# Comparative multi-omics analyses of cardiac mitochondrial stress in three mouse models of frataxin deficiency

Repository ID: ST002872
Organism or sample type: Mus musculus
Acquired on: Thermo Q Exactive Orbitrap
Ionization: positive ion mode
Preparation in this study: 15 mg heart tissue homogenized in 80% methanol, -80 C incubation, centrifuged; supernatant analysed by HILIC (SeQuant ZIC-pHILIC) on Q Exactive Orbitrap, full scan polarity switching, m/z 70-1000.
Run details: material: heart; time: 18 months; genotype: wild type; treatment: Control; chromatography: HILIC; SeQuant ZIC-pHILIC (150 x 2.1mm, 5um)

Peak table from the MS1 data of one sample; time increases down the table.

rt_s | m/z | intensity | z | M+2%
924 | 146.165 | 2.6e4 | - | -
925 | 424.101 | 4.1e5 | 1 | -
925 | 464.081 | 2.6e5 | 1 | -
925 | 147.107 | 2.0e5 | - | -
925 | 446.083 | 1.1e5 | - | -
925 | 610.185 | 4.9e4 | - | -
925 | 307.161 | 3.5e4 | - | -
925 | 147.124 | 3.2e4 | - | -
925 | 415.152 | 2.7e4 | - | -
927 | 74.071 | 7.3e4 | - | -
928 | 99.092 | 1.5e5 | - | -
928 | 117.102 | 6.5e4 | - | -
928 | 486.063 | 4.5e4 | - | -
931 | 100.076 | 1.9e5 | - | -
931 | 483.005 | 2.6e4 | - | -
933 | 466.112 | 4.2e4 | - | -
935 | 130.050 | 2.9e5 | - | -
935 | 126.022 | 2.1e5 | - | -
935 | 148.060 | 1.5e5 | - | -
935 | 169.986 | 2.5e4 | - | -
936 | 148.004 | 2.7e4 | - | -
937 | 127.086 | 7.9e4 | - | -
940 | 158.103 | 4.4e4 | - | -
941 | 175.110 | 2.0e5 | - | -
945 | 341.003 | 5.1e4 | - | -
948 | 295.077 | 1.0e5 | - | -
948 | 175.109 | 8.7e4 | - | -
949 | 355.086 | 8.3e4 | - | -
949 | 371.212 | 5.1e4 | - | -
949 | 349.230 | 4.8e4 | - | -
949 | 179.090 | 4.0e4 | - | -
949 | 157.108 | 3.1e4 | - | -
949 | 213.074 | 2.9e4 | - | -
949 | 511.011 | 2.5e4 | - | -
950 | 386.206 | 3.3e5 | 1 | -
950 | 219.083 | 2.4e5 | 1 | -
950 | 70.065 | 7.5e4 | - | -
950 | 317.059 | 7.4e4 | - | -
950 | 136.075 | 3.6e4 | - | -
950 | 188.176 | 3.3e4 | - | -
950 | 126.102 | 2.8e4 | - | -
952 | 173.103 | 1.7e5 | - | -
952 | 129.113 | 1.4e5 | - | -
952 | 145.108 | 1.1e5 | - | -
952 | 128.082 | 5.7e4 | - | -
952 | 168.123 | 5.3e4 | - | -
952 | 391.052 | 3.1e4 | - | -
952 | 156.138 | 3.1e4 | - | -
952 | 169.097 | 3.1e4 | - | -
952 | 174.087 | 3.0e4 | - | -
952 | 393.041 | 2.6e4 | - | -
956 | 422.035 | 2.5e4 | - | -
958 | 598.068 | 1.1e5 | 1 | -
960 | 195.123 | 5.4e4 | - | -
960 | 603.023 | 4.3e4 | - | -
960 | 405.009 | 4.0e4 | - | -
962 | 74.096 | 2.6e5 | - | -
962 | 146.092 | 5.1e4 | - | -
965 | 523.998 | 4.2e4 | - | -
969 | 189.134 | 3.2e5 | 1 | -
973 | 220.925 | 4.7e4 | - | -
983 | 134.071 | 5.1e4 | - | -
983 | 432.887 | 4.4e4 | - | -
983 | 92.070 | 3.4e4 | - | -
984 | 293.988 | 6.2e4 | - | -
988 | 275.978 | 9.2e4 | - | -
988 | 346.982 | 5.5e4 | 1 | -
988 | 331.944 | 3.2e4 | - | -
990 | 311.944 | 2.6e4 | - | -
991 | 260.171 | 4.4e4 | - | -
995 | 88.050 | 3.3e4 | - | -
996 | 162.112 | 3.2e5 | - | -
996 | 204.123 | 2.0e5 | - | -
996 | 229.154 | 9.5e4 | - | -
996 | 160.133 | 8.6e4 | - | -
999 | 109.076 | 4.0e4 | - | -
1000 | 116.082 | 5.4e4 | - | -
1002 | 261.121 | 7.2e4 | - | -
1003 | 454.869 | 6.3e4 | - | -
1004 | 375.937 | 5.2e4 | - | -
1006 | 135.055 | 2.7e4 | - | -
1020 | 262.907 | 3.9e4 | - | -
1026 | 183.975 | 7.0e4 | - | -
1026 | 242.907 | 2.5e4 | - | -
1029 | 164.930 | 2.4e5 | - | -
1029 | 107.967 | 2.9e4 | - | -
1033 | 139.050 | 5.0e4 | - | -
1038 | 153.066 | 3.7e4 | - | -
1039 | 226.904 | 2.8e4 | - | -
1046 | 316.080 | 3.3e4 | - | -
1046 | 316.954 | 2.8e4 | - | -
1049 | 234.918 | 4.9e4 | - | -
1049 | 204.922 | 3.9e4 | - | -
1049 | 476.852 | 3.8e4 | - | -
1049 | 210.956 | 3.5e4 | - | -
1049 | 250.949 | 2.9e4 | - | -
1049 | 182.982 | 2.8e4 | - | -
1050 | 222.001 | 7.4e4 | - | -
1050 | 144.927 | 6.1e4 | - | -
1050 | 186.912 | 4.4e4 | - | -
